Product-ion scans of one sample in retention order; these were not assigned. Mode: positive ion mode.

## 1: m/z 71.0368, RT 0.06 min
[53.039:43]
[54.136:45]
[55.019:108]
[55.055:1000]
[57.058:306]
[71.033:215]
[71.037:725]

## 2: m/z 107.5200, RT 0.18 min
[56.966:25]
[67.055:46]
[67.935:146]
[72.938:25]
[77.001:46]
[79.054:82]
[80.050:34]
[81.034:55]
[81.071:28]
[85.007:71]
[86.006:1000]
[88.004:70]
[95.012:184]
[97.009:118]

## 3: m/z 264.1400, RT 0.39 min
[81.045:29]
[86.096:76]
[99.044:22]
[122.071:1000]
[123.075:39]
[126.055:21]
[131.058:44]
[144.048:237]
[158.996:24]
[177.007:22]
[182.118:60]
[200.128:290]
[201.132:40]
[218.139:78]
[228.123:186]
[229.126:31]
[246.133:230]
[247.136:37]

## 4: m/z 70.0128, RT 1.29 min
[56.965:1000]
[58.505:42]
[67.510:225]

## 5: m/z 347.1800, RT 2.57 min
[70.065:617]
[81.070:616]
[86.096:909]
[95.086:577]
[107.086:828]
[119.086:624]
[120.081:436]
[121.065:463]
[121.101:507]
[126.022:680]
[131.086:541]
[133.103:622]
[145.065:745]
[145.101:479]
[147.081:533]
[149.096:667]
[159.117:458]
[163.075:990]
[205.123:748]
[223.173:444]
[265.163:445]
[267.179:753]
[283.169:901]
[285.184:614]
[295.210:439]
[313.184:559]
[329.180:1000]
[331.195:609]

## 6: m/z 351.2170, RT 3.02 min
[81.070:496]
[86.097:408]
[93.070:501]
[95.086:750]
[105.070:443]
[107.086:1000]
[109.101:490]
[119.086:389]
[121.102:652]
[133.102:504]
[135.117:391]
[145.102:577]
[147.117:639]
[148.004:637]
[159.117:515]
[166.086:534]
[251.179:399]
[253.199:571]
[269.190:865]
[271.210:566]
[287.200:700]
[289.221:391]
[297.184:513]
[299.200:712]
[315.195:793]
[317.211:517]
[333.206:837]
[351.215:471]

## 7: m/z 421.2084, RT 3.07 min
[70.066:24]
[86.096:47]
[126.022:41]
[191.037:22]
[243.088:550]
[244.093:146]
[245.098:23]
[257.103:22]
[378.154:1000]
[379.157:252]
[380.161:39]
[421.209:99]

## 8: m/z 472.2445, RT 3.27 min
[124.076:53]
[168.066:55]
[180.102:1000]
[181.105:129]
[303.170:301]
[304.173:63]
[347.160:286]
[348.163:76]
[472.245:44]

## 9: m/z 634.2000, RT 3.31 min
[70.066:41]
[72.082:33]
[86.097:125]
[148.004:80]
[395.261:28]
[462.278:36]
[484.257:32]
[500.215:49]
[502.271:29]
[518.223:56]
[519.240:26]
[520.273:53]
[536.157:38]
[536.236:1000]
[537.240:304]
[538.236:85]
[554.259:31]

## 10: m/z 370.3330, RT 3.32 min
[60.045:63]
[81.070:49]
[93.071:38]
[95.086:60]
[105.070:43]
[107.086:64]
[109.102:35]
[119.087:48]
[121.101:42]
[126.022:80]
[133.101:47]
[145.101:54]
[148.004:45]
[149.098:36]
[157.103:36]
[159.117:44]
[167.107:80]
[173.135:35]
[211.149:41]
[216.199:39]
[229.162:34]
[245.153:60]
[247.131:41]
[247.169:52]
[307.189:44]
[317.216:34]
[353.247:88]
[370.332:1000]

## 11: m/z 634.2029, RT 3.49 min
[70.066:31]
[86.098:57]
[148.006:143]
[180.104:30]
[395.264:51]
[462.277:27]
[484.260:42]
[500.215:59]
[502.272:42]
[518.224:83]
[519.240:33]
[520.270:84]
[536.158:44]
[536.236:1000]
[537.240:359]
[538.248:68]
[554.249:67]

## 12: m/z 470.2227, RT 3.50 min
[81.070:22]
[86.097:21]
[95.086:21]
[109.101:22]
[110.071:64]
[121.101:24]
[126.022:22]
[133.102:25]
[156.077:81]
[159.117:24]
[180.102:46]
[241.195:39]
[269.190:21]
[315.196:35]
[345.144:1000]
[346.148:238]
[347.151:26]
[424.258:20]

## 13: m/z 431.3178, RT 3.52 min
[69.070:448]
[81.070:1000]
[93.070:367]
[95.086:796]
[99.080:805]
[107.086:649]
[109.101:873]
[119.085:370]
[121.101:514]
[125.096:448]
[126.022:367]
[133.103:438]
[135.117:380]
[145.101:543]
[147.117:546]
[157.103:340]
[159.119:658]
[161.132:348]
[171.117:368]
[187.148:372]
[213.167:361]
[253.195:693]
[269.190:370]
[271.205:693]
[395.296:520]
[397.310:834]
[413.305:559]
[415.321:796]

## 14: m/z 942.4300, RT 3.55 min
[107.087:26]
[126.022:312]
[159.117:43]
[185.135:23]
[199.149:59]
[208.067:108]
[209.133:124]
[211.151:33]
[213.164:74]
[223.152:24]
[227.143:130]
[227.183:54]
[228.150:24]
[229.162:23]
[241.199:39]
[295.246:22]
[319.242:207]
[320.244:53]
[337.252:422]
[338.256:124]
[462.176:28]
[462.268:1000]
[463.271:300]
[464.270:59]
[480.278:318]
[481.282:99]
[498.289:132]
[499.291:32]

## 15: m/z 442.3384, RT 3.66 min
[57.034:35]
[59.050:401]
[81.070:44]
[86.096:42]
[95.086:48]
[107.086:36]
[109.101:47]
[117.091:172]
[119.086:37]
[121.102:37]
[126.022:108]
[131.071:46]
[133.101:39]
[135.117:36]
[145.102:36]
[165.091:56]
[175.135:76]
[229.195:135]
[243.211:89]
[271.205:82]
[306.140:35]
[353.248:68]
[371.258:66]
[396.221:91]
[426.145:100]
[427.153:1000]
[428.156:383]
[429.160:66]

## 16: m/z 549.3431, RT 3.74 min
[227.154:25]
[299.175:411]
[300.182:1000]
[301.185:216]
[397.311:34]
[415.322:23]
[424.259:74]
[425.266:107]
[426.272:33]
[549.344:276]

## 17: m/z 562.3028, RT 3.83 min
[95.086:29]
[145.101:40]
[159.116:28]
[229.159:22]
[243.173:25]
[253.195:27]
[269.189:50]
[297.220:24]
[375.266:22]
[393.279:120]
[394.281:33]
[411.289:268]
[412.293:84]
[429.300:1000]
[430.303:328]
[431.307:35]
[482.348:482]
[483.351:159]

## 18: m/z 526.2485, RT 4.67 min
[81.070:46]
[93.070:23]
[95.085:59]
[107.086:48]
[109.101:34]
[119.085:30]
[123.117:48]
[126.022:115]
[133.101:26]
[135.117:24]
[151.075:47]
[151.112:25]
[154.062:21]
[161.135:23]
[169.086:45]
[181.086:21]
[182.058:21]
[197.056:32]
[197.081:1000]
[198.084:112]
[206.048:20]
[231.102:40]
[235.097:34]
[237.112:61]
[263.132:31]
[276.127:26]

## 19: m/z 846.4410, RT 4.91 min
[69.034:39]
[107.086:44]
[119.086:1000]
[120.089:92]
[129.055:31]
[135.081:288]
[136.084:30]
[147.065:28]
[281.138:44]
[415.211:122]
[416.215:34]

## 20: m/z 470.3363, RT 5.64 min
[81.071:22]
[85.077:20]
[89.060:14]
[95.086:21]
[109.101:25]
[135.118:14]
[136.076:37]
[165.054:32]
[172.052:19]
[182.084:25]
[197.084:15]
[213.092:42]
[321.223:19]
[321.241:25]
[321.276:552]
[322.279:148]
[456.274:34]
[470.337:1000]

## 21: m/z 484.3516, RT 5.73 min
[85.076:15]
[186.065:12]
[321.276:531]
[322.279:126]
[323.281:11]
[484.352:1000]

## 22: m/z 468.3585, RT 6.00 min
[186.065:132]
[187.072:16]
[204.078:6]
[305.281:97]
[306.284:21]
[428.370:5]
[468.358:1000]

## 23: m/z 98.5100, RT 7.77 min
[55.935:23]
[56.050:87]
[56.943:150]
[57.935:145]
[58.030:21]
[72.045:45]
[72.937:303]
[74.938:27]
[77.999:29]
[82.066:26]
[87.004:620]
[88.004:987]
[89.003:33]
[96.010:131]
[97.010:1000]

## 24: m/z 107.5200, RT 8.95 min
[67.055:21]
[67.936:130]
[72.938:22]
[77.002:28]
[79.055:30]
[80.050:27]
[81.035:36]
[85.008:62]
[86.007:1000]
[88.005:39]
[95.013:202]
[97.009:110]

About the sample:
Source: Mus musculus
Acquired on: Q Exactive
Study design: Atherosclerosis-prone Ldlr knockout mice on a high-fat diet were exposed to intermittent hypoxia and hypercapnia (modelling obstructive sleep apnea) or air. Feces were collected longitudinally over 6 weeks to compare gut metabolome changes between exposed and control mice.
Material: feces
Medium: high-fat diet
Treatment: air (control)
Time: age 10.5 weeks
Method: RPLC positive mode Q Exactive
Health: healthy
Genotype: Ldlr knockout
Study: OSA mice LDLR-KO feces (6 weeks; positive mode)
